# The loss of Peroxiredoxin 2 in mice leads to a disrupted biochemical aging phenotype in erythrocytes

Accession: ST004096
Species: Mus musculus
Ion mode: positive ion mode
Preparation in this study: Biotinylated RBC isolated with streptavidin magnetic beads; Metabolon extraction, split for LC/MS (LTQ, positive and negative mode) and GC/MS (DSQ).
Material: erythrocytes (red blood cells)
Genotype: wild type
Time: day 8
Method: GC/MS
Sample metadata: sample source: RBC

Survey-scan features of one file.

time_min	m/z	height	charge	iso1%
3.50	114.1	5.5e5	-	-
3.50	98.6	4.4e5	-	-
3.50	115.1	4.1e5	-	-
3.50	171.1	3.3e5	-	-
3.50	98.1	3.4e5	-	-
3.50	129.0	2.8e5	-	-
3.51	71.1	7.0e6	-	-
3.51	113.1	4.8e6	-	-
3.52	56.1	1.6e7	-	-
3.52	70.2	2.2e6	-	-
3.52	54.1	6.6e5	-	-
3.52	112.2	4.6e5	-	-
3.52	68.1	3.6e5	-	-
3.53	163.1	1.3e6	-	-
3.53	164.1	2.8e5	-	-
3.54	170.2	4.8e5	-	-
3.55	171.1	2.8e6	-	-
3.55	172.1	6.4e5	-	-
3.55	78.0	3.6e5	-	-
3.55	170.0	3.0e5	-	-
3.55	72.0	6.3e6	-	-
3.55	143.0	3.5e6	-	-
3.55	157.1	1.5e6	-	-
3.55	140.5	4.2e5	-	-
3.56	73.0	1.1e8	1	8
3.56	144.1	8.7e7	1	12
3.56	158.1	3.0e7	1	13
3.56	59.1	1.2e7	1	8
3.56	70.1	5.6e6	-	-
3.56	102.1	5.5e6	1	10
3.56	100.1	5.0e6	-	-
3.56	142.4	3.8e6	-	-
3.56	86.1	2.6e6	-	-
3.56	57.1	2.5e6	-	-
3.56	58.1	2.5e6	-	-
3.56	98.1	2.3e6	-	-
3.56	71.1	1.9e6	-	-
3.56	114.1	1.8e6	-	-
3.56	55.1	1.7e6	-	-
3.56	84.1	1.5e6	-	-
